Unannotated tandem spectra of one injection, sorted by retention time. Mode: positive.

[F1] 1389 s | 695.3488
mz = [610.279, 659.698, 637.191, 668.163, 656.726, 658.992, 677.170, 678.448, 433.406, 652.955, 660.457, 184.140, 477.161, 635.424]
h = [999, 321, 216, 199, 163, 136, 132, 118, 118, 98, 94, 94, 91, 90]

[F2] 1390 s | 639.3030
mz = [583.240, 527.178, 582.237, 639.303, 526.175, 394.084, 395.086, 393.081]
h = [999, 329, 212, 152, 140, 81, 67, 43]

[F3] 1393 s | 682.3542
mz = [637.304, 638.134, 674.176, 667.714]
h = [999, 105, 58, 53]

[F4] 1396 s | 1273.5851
mz = [637.323, 581.260, 525.239]
h = [999, 340, 115]

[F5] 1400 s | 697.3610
mz = [581.234, 525.174, 637.298, 393.083, 469.107, 526.153, 659.272, 337.017]
h = [999, 238, 192, 82, 52, 49, 49, 46]

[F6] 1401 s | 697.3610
mz = [659.463, 639.472, 660.506, 595.361, 590.102, 655.158, 528.285, 150.109, 511.084, 680.680, 258.179, 314.283, 579.437, 236.077]
h = [999, 505, 380, 278, 219, 217, 195, 171, 153, 136, 129, 118, 111, 107]

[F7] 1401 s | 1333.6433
mz = [1321.818, 1258.527, 487.357, 1074.571, 1316.421, 1264.589, 473.000, 859.605, 1326.247, 752.921, 695.383, 1070.966, 1309.975, 1330.057]
h = [999, 641, 458, 323, 310, 296, 243, 205, 201, 184, 165, 138, 137, 125]

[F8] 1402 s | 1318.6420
mz = [1264.172, 1127.889, 936.695, 1158.453, 1175.108, 941.658, 916.131, 938.633, 1300.739, 1193.622, 1202.969, 1156.138, 877.922, 1129.569]
h = [999, 357, 333, 291, 278, 259, 254, 190, 182, 178, 175, 166, 165, 161]

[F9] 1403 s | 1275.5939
mz = [638.339, 639.374, 637.314, 582.287, 581.369, 526.227, 525.207, 583.380, 526.999]
h = [999, 783, 619, 365, 312, 158, 104, 83, 65]

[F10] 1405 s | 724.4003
mz = [724.410, 706.244, 616.037, 366.312, 680.963, 443.011, 626.818, 672.141, 577.768, 668.608, 469.770, 536.355, 467.512, 630.781]
h = [999, 352, 263, 222, 213, 200, 190, 180, 178, 175, 157, 137, 136, 127]

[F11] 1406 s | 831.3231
mz = [184.070, 525.157, 469.086, 185.073, 526.157, 446.204, 560.962, 243.142, 105.949, 129.049, 305.883, 102.067, 553.873, 754.775]
h = [999, 167, 132, 115, 104, 57, 52, 52, 49, 46, 45, 44, 43, 42]

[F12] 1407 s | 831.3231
mz = [735.138, 624.280, 646.758, 813.962, 519.407, 339.268, 632.289, 726.383, 516.333, 829.346, 293.203, 790.631, 504.225, 800.676]
h = [999, 825, 484, 464, 454, 437, 431, 356, 332, 299, 268, 264, 248, 242]

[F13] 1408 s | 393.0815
mz = [337.019, 393.082, 163.013, 151.014, 175.013, 239.044, 141.068, 227.044, 159.078, 98.983, 169.074]
h = [999, 308, 186, 155, 149, 111, 110, 101, 50, 44, 41]

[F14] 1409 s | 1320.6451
mz = [1258.412, 1311.912, 1255.084, 1146.524, 1132.490, 1307.206, 1102.245, 733.796, 783.762, 809.819, 1210.256, 1291.408, 684.068, 1057.741]
h = [999, 626, 538, 502, 474, 344, 323, 309, 285, 281, 272, 272, 268, 262]

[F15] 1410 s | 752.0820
mz = [143.068, 115.074, 171.063, 304.259, 114.090, 222.182, 647.042, 184.070]
h = [999, 434, 311, 246, 76, 67, 65, 52]

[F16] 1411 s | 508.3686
mz = [104.121, 421.413, 490.257, 501.174, 269.774, 128.894, 449.254, 308.851, 337.034, 452.324, 443.250, 370.195, 503.441, 415.881]
h = [999, 556, 303, 298, 217, 186, 167, 144, 116, 113, 107, 98, 76, 74]

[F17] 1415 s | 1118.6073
mz = [1005.241, 994.150, 921.702, 1033.190, 850.027, 1058.235, 562.067, 323.216, 1049.436, 847.249, 1010.158, 856.760, 647.151, 880.748]
h = [999, 751, 680, 673, 625, 517, 515, 481, 471, 465, 431, 407, 398, 381]

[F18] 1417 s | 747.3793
mz = [184.104, 729.775, 702.436, 631.345, 673.243, 733.858, 686.646, 645.609, 556.299, 186.015, 305.194, 730.504, 692.529, 277.009]
h = [999, 216, 152, 116, 113, 103, 100, 94, 85, 81, 80, 69, 68, 66]

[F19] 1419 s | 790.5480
mz = [184.071, 525.153, 581.224, 185.076, 600.102, 528.545, 108.852, 229.124, 262.808, 698.975, 142.945, 757.964, 250.054, 118.990]
h = [999, 147, 127, 110, 70, 66, 63, 63, 61, 60, 60, 57, 53, 51]

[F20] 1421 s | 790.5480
mz = [605.566, 754.539, 184.115, 698.290, 731.590, 761.126, 692.649, 602.223, 773.724, 637.123, 621.137, 547.260, 604.426, 297.193]
h = [999, 219, 196, 180, 164, 147, 146, 131, 124, 115, 114, 108, 106, 102]

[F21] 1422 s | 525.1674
mz = [525.173, 469.112, 239.044, 470.115, 337.020, 413.050, 393.082, 141.068, 227.044, 283.106]
h = [999, 642, 205, 116, 111, 81, 38, 35, 34, 30]

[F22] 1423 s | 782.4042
mz = [184.070, 146.980, 525.159, 469.095, 740.276, 470.106, 268.292, 701.222, 521.334, 254.730, 124.997, 131.966, 586.017, 168.880]
h = [999, 236, 154, 132, 94, 89, 69, 67, 66, 60, 59, 56, 56, 53]

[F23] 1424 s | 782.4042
mz = [723.576, 722.290, 724.273, 764.767, 660.294, 599.584, 750.596, 700.590, 328.351, 654.311, 710.305, 697.306, 624.900, 635.477]
h = [999, 414, 167, 160, 126, 116, 87, 82, 76, 75, 68, 66, 65, 61]

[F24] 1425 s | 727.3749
mz = [669.322, 613.260, 369.179, 469.090, 557.196, 700.222, 184.070, 526.157, 525.159, 659.283, 637.284, 540.781, 268.289, 99.043]
h = [999, 862, 350, 205, 129, 125, 113, 91, 77, 77, 74, 70, 61, 59]

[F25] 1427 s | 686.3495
mz = [669.432, 668.455, 625.190, 431.134, 430.241, 627.541, 530.605, 588.708, 587.608, 630.369, 642.201, 523.600, 655.583, 619.625]
h = [999, 511, 285, 250, 218, 193, 173, 151, 146, 122, 122, 121, 118, 106]

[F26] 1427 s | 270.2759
mz = [270.275, 158.152, 229.920]
h = [999, 234, 24]

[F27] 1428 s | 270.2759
mz = [158.118, 252.167, 253.171]
h = [999, 315, 203]

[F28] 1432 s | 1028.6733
mz = [968.647, 526.310, 967.683, 984.331, 966.835, 1011.098, 907.553, 542.336, 671.309, 861.458, 1010.363, 465.404, 1001.550, 359.254]
h = [999, 475, 160, 105, 102, 91, 72, 67, 66, 61, 57, 55, 52, 47]

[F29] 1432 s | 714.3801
mz = [613.260, 669.322, 369.178, 557.198, 313.116, 283.106, 181.024]
h = [999, 830, 646, 371, 147, 64, 59]

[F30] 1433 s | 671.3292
mz = [181.023, 370.181, 371.184, 369.178, 314.119, 559.204, 313.116, 615.266, 558.202, 182.027, 315.121, 283.106, 284.109, 189.028]
h = [999, 953, 713, 635, 529, 486, 481, 457, 300, 290, 253, 195, 183, 178]

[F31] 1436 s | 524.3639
mz = [184.071, 104.106, 524.364, 506.353]
h = [999, 478, 186, 86]

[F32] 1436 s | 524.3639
mz = [506.339, 183.957, 469.077]
h = [999, 331, 248]

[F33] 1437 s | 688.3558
mz = [671.360, 627.256, 670.509, 526.340, 628.332]
h = [999, 539, 192, 68, 57]

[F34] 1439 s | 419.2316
mz = [297.123, 221.075, 117.022, 193.096, 219.133, 401.266]
h = [999, 420, 215, 172, 55, 48]

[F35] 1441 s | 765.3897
mz = [669.329, 667.555, 721.631, 747.598, 730.511, 733.384, 606.583, 705.446, 748.508, 679.945, 720.993, 707.382, 729.429, 644.474]
h = [999, 529, 188, 172, 127, 118, 116, 101, 95, 93, 78, 75, 72, 72]

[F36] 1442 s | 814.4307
mz = [128.105, 184.071, 146.116, 613.260, 669.320, 207.995, 369.175, 145.095]
h = [999, 592, 394, 229, 226, 206, 82, 75]

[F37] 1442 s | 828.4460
mz = [184.071, 142.121, 160.131, 309.275, 669.327, 613.252, 223.971, 369.179]
h = [999, 814, 349, 166, 127, 109, 76, 55]

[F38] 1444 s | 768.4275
mz = [100.111, 669.321, 613.259, 369.177, 557.198, 184.071, 313.115]
h = [999, 853, 799, 375, 215, 158, 82]

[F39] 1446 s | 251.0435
mz = [233.079, 175.078, 191.188, 117.096, 215.106, 123.054, 137.084, 223.097, 149.117, 135.016, 179.123, 145.185, 192.971, 86.954]
h = [999, 400, 177, 160, 152, 113, 97, 85, 70, 68, 61, 56, 55, 50]

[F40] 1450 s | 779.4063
mz = [719.489, 681.676, 659.393, 761.827, 731.193, 377.130, 463.357, 761.216, 743.542, 720.383, 540.550, 549.251, 676.042, 476.403]
h = [999, 994, 872, 623, 591, 566, 541, 522, 515, 504, 492, 489, 485, 455]

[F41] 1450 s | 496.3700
mz = [104.106, 496.369, 184.071]
h = [999, 421, 309]

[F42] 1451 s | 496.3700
mz = [478.331, 104.045, 183.997, 479.383, 435.373, 468.854, 436.386, 440.302, 419.303]
h = [999, 778, 290, 208, 158, 68, 60, 59, 40]

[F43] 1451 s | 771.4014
mz = [102.126, 103.060, 103.085, 369.177, 184.070, 613.258, 557.197, 103.130, 669.321, 313.116, 181.024, 100.111, 614.265, 771.404]
h = [999, 518, 399, 326, 316, 220, 194, 151, 110, 110, 104, 65, 50, 50]

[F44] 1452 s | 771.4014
mz = [669.395, 670.442, 754.420, 672.403, 671.327, 753.630, 712.655]
h = [999, 192, 127, 117, 86, 57, 46]

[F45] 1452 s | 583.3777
mz = [219.171, 527.178]
h = [999, 104]

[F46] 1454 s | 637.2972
mz = [581.234, 525.172, 393.081, 637.296, 337.019, 469.110]
h = [999, 418, 180, 147, 67, 48]

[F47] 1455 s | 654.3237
mz = [636.463, 635.567, 565.570, 494.523, 398.265, 637.449, 631.533, 368.289, 598.230, 593.085, 448.232, 608.976, 595.444, 498.507]
h = [999, 885, 815, 630, 584, 542, 497, 497, 454, 438, 402, 362, 345, 329]

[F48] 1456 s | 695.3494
mz = [184.071, 635.280, 610.315, 185.074, 104.106, 311.293, 487.274, 600.766, 126.967, 157.909, 550.092, 448.435, 366.773, 306.101]
h = [999, 556, 178, 96, 76, 76, 73, 64, 53, 53, 51, 50, 43, 42]

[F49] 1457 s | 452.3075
mz = [280.296, 298.306, 452.307, 434.297, 378.272, 133.084, 155.008]
h = [999, 513, 382, 293, 133, 44, 44]

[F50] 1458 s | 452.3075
mz = [434.322, 298.269, 435.389, 280.284]
h = [999, 281, 116, 43]

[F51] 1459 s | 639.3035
mz = [583.240, 527.178, 582.237, 526.175, 639.302, 394.084, 395.086, 393.080]
h = [999, 313, 202, 162, 156, 80, 72, 49]

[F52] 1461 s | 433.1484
mz = [98.983, 210.947, 208.950, 433.148, 377.087, 320.915, 322.912, 244.994]
h = [999, 336, 285, 242, 118, 78, 48, 47]

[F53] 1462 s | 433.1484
mz = [377.109, 320.896, 322.904, 415.200, 318.940, 208.939, 210.955]
h = [999, 783, 535, 90, 82, 77, 67]

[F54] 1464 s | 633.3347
mz = [615.406, 265.301, 548.302, 577.380, 367.115, 602.482, 559.397, 616.460, 574.462, 433.017, 169.017, 601.134, 575.124, 603.220]
h = [999, 394, 390, 387, 334, 309, 303, 278, 249, 248, 243, 223, 209, 206]

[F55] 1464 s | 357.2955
mz = [357.296, 316.854, 115.037, 296.291, 267.964, 326.849, 287.003, 101.058, 227.923, 95.085, 301.117, 255.135, 239.234, 109.100]
h = [999, 807, 473, 383, 203, 202, 111, 105, 83, 68, 60, 57, 56, 52]

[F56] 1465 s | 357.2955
mz = [245.130, 339.231, 296.260, 115.029, 227.060, 133.028, 301.064, 340.201, 269.027, 312.111, 155.126, 171.040, 279.168]
h = [999, 451, 370, 209, 114, 104, 92, 89, 59, 58, 48, 48, 47]

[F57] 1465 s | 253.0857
mz = [168.982, 108.925, 116.966, 195.033, 229.920, 193.000, 150.954, 132.961, 211.027, 95.084, 123.115, 126.935, 235.201, 235.128]
h = [999, 484, 367, 366, 359, 172, 144, 144, 139, 112, 110, 103, 90, 88]

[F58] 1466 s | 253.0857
mz = [194.985, 235.142, 211.041, 193.037, 207.219, 175.065, 217.183, 169.038, 197.152, 177.057, 183.151, 225.233, 147.160, 123.145]
h = [999, 983, 684, 387, 156, 115, 109, 105, 94, 91, 71, 63, 59, 51]

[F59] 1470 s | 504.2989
mz = [461.258, 443.247, 341.301, 504.297]
h = [999, 130, 106, 60]

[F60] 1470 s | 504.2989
mz = [443.280, 461.282, 486.321]
h = [999, 875, 198]

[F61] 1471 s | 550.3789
mz = [184.071, 104.106, 550.379, 532.369]
h = [999, 481, 171, 89]

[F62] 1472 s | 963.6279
mz = [482.314, 464.290, 341.280]
h = [999, 178, 137]

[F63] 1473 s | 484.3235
mz = [343.307, 341.300, 342.304, 104.106, 171.099, 125.094, 105.109, 97.100, 312.313]
h = [999, 283, 181, 145, 58, 58, 52, 47, 40]

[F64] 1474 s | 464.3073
mz = [292.296, 155.008, 310.306, 224.976, 171.136, 464.304, 390.272, 95.084, 98.983, 109.100, 124.936, 123.115, 341.301, 446.294]
h = [999, 705, 704, 318, 120, 96, 94, 92, 81, 75, 70, 55, 51, 46]

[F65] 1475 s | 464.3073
mz = [446.303, 421.274, 310.324, 447.291]
h = [999, 697, 385, 103]

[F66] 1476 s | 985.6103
mz = [461.257, 504.298, 863.492, 443.246, 584.251, 597.235, 341.300, 881.503, 559.221]
h = [999, 481, 248, 172, 114, 104, 99, 93, 47]

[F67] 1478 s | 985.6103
mz = [504.312, 924.702, 863.571, 461.327, 443.275, 924.100]
h = [999, 372, 227, 81, 77, 54]

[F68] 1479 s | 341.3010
mz = [285.269, 323.334, 267.233, 281.245, 295.328, 109.104, 275.314, 269.144, 123.114, 313.053, 249.305, 266.242, 239.177, 209.062]
h = [999, 928, 353, 344, 244, 240, 236, 160, 143, 143, 143, 119, 114, 107]

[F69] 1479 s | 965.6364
mz = [342.304, 341.301, 343.306, 133.084, 184.070, 155.009, 177.110, 311.312, 117.091, 299.845, 131.069, 120.013, 347.084, 304.257]
h = [999, 904, 458, 439, 135, 97, 92, 86, 65, 59, 59, 57, 53, 51]

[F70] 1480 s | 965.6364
mz = [483.322, 947.643, 484.312, 948.686, 482.329, 464.287, 465.395, 907.275, 466.356, 342.325, 341.232, 905.694]
h = [999, 495, 462, 458, 427, 146, 146, 126, 84, 79, 67, 49]

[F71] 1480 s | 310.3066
mz = [310.306, 309.322, 310.264, 310.347, 310.222, 310.163, 310.133, 310.379, 310.197]
h = [999, 123, 32, 24, 22, 11, 10, 7, 6]

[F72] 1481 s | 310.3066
mz = [310.307, 292.265, 293.234, 222.185, 268.132, 195.099, 239.296, 265.212, 229.212, 274.225, 209.948, 237.103, 137.169, 204.054]
h = [999, 408, 282, 98, 82, 69, 68, 62, 48, 48, 43, 36, 34, 33]

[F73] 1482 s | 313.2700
mz = [313.269, 95.084, 257.244, 109.100, 123.115, 97.100, 239.233, 137.130, 103.074, 111.115, 111.042, 151.146, 221.224, 117.089]
h = [999, 157, 143, 110, 69, 52, 43, 28, 25, 21, 13, 13, 10, 10]

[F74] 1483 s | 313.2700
mz = [257.257, 239.205, 295.225, 281.304, 109.073, 137.094, 95.088, 205.127, 271.170, 123.135, 221.226, 296.224, 253.186, 285.309]
h = [999, 719, 455, 327, 244, 161, 149, 133, 103, 103, 89, 86, 82, 81]

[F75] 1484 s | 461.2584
mz = [443.225, 341.332, 444.257, 459.377, 399.167]
h = [999, 524, 119, 49, 42]

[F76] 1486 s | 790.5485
mz = [605.560, 772.517, 731.486, 687.175, 773.586, 591.475, 550.700, 744.454, 607.777, 699.577, 774.616, 184.056, 606.272, 568.234]
h = [999, 369, 281, 117, 111, 101, 70, 69, 64, 60, 54, 53, 53, 52]

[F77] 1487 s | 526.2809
mz = [465.228, 526.280, 167.977, 184.071, 104.106, 470.114, 483.239]
h = [999, 646, 250, 119, 64, 56, 44]

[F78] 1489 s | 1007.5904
mz = [465.228, 526.280, 167.977, 588.223, 885.474]
h = [999, 645, 252, 90, 87]

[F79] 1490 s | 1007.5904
mz = [526.303, 946.637, 465.233, 885.613]
h = [999, 177, 128, 57]

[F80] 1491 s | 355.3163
mz = [285.006, 295.190, 313.200, 109.100, 103.074, 266.995, 337.289, 325.289, 104.077, 268.975, 95.084, 296.195, 309.294]
h = [999, 460, 359, 282, 148, 147, 133, 110, 66, 51, 50, 45, 41]

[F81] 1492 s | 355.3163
mz = [337.237, 109.066, 295.133, 127.006, 266.901, 338.338, 325.350, 296.069, 255.055, 320.382, 297.011, 199.035, 311.146]
h = [999, 652, 439, 324, 228, 228, 201, 121, 54, 50, 50, 47, 44]

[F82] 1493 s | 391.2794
mz = [279.071, 148.954, 261.135, 113.086, 251.124, 166.990, 373.218, 195.132, 374.186, 347.347, 132.988, 177.146, 331.314, 355.403]
h = [999, 822, 337, 327, 301, 209, 193, 137, 127, 87, 78, 65, 52, 51]

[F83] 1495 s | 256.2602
mz = [238.251, 239.136, 220.235, 214.024, 196.180, 174.098, 170.111, 160.128, 172.027]
h = [999, 444, 260, 155, 124, 62, 61, 50, 43]

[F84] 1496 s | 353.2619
mz = [335.279, 336.268, 293.320, 165.187, 295.190, 193.193, 265.115, 253.196, 233.246, 287.352, 279.286, 196.242, 323.326, 281.320]
h = [999, 305, 197, 181, 178, 140, 132, 126, 124, 117, 116, 102, 99, 86]

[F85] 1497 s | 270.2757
mz = [252.291, 253.255, 234.217, 158.205, 238.294, 228.109, 212.862, 210.175, 198.076, 220.254, 248.159, 211.083, 139.140]
h = [999, 742, 286, 197, 171, 145, 84, 83, 70, 63, 55, 53, 42]

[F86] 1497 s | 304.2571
mz = [304.257, 215.124, 212.234, 91.053, 224.974, 243.936, 116.836, 180.074, 174.817, 243.183, 194.829, 256.032, 281.208, 282.968]
h = [999, 52, 34, 30, 26, 14, 12, 12, 11, 11, 11, 11, 11, 11]

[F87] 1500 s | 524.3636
mz = [184.071, 104.106, 524.359, 506.353]
h = [999, 454, 390, 74]

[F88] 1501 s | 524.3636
mz = [506.376, 524.361, 183.995, 469.159]
h = [999, 226, 210, 61]

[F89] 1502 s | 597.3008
mz = [579.415, 553.573, 541.285, 455.242, 537.216, 339.240, 340.332, 561.111, 588.225, 501.372, 473.330, 580.301, 331.096, 396.323]
h = [999, 379, 378, 342, 334, 333, 276, 209, 186, 176, 172, 165, 164, 154]

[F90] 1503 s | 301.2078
mz = [283.208, 240.268, 242.977, 241.111, 284.226, 255.162, 269.247, 203.215, 161.187, 157.117, 265.313, 149.148, 158.112, 189.228]
h = [999, 784, 279, 192, 147, 129, 119, 106, 100, 86, 74, 73, 71, 63]

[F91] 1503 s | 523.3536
mz = [523.353, 184.071, 266.997, 104.106, 224.976, 223.991, 108.043, 185.074, 105.109, 211.091, 249.970, 463.203, 313.269, 267.116]
h = [999, 275, 200, 193, 165, 63, 60, 55, 44, 41, 40, 32, 16, 16]

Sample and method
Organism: Homo sapiens
Mass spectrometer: LTQ Orbitrap Velos
Preparation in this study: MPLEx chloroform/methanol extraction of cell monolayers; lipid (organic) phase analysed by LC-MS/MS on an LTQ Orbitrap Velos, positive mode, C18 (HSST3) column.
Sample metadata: treatment: pandemic H1N1 influenza virus (Cal04); strain: Calu-3; extract: MPLEx chloroform/methanol, organic phase (lipids); material: cultured lung cells, lipid extract; time: 7 h; method: lipidomics LC-MS/MS, positive mode, C18 column, LTQ Orbitrap Velos
Data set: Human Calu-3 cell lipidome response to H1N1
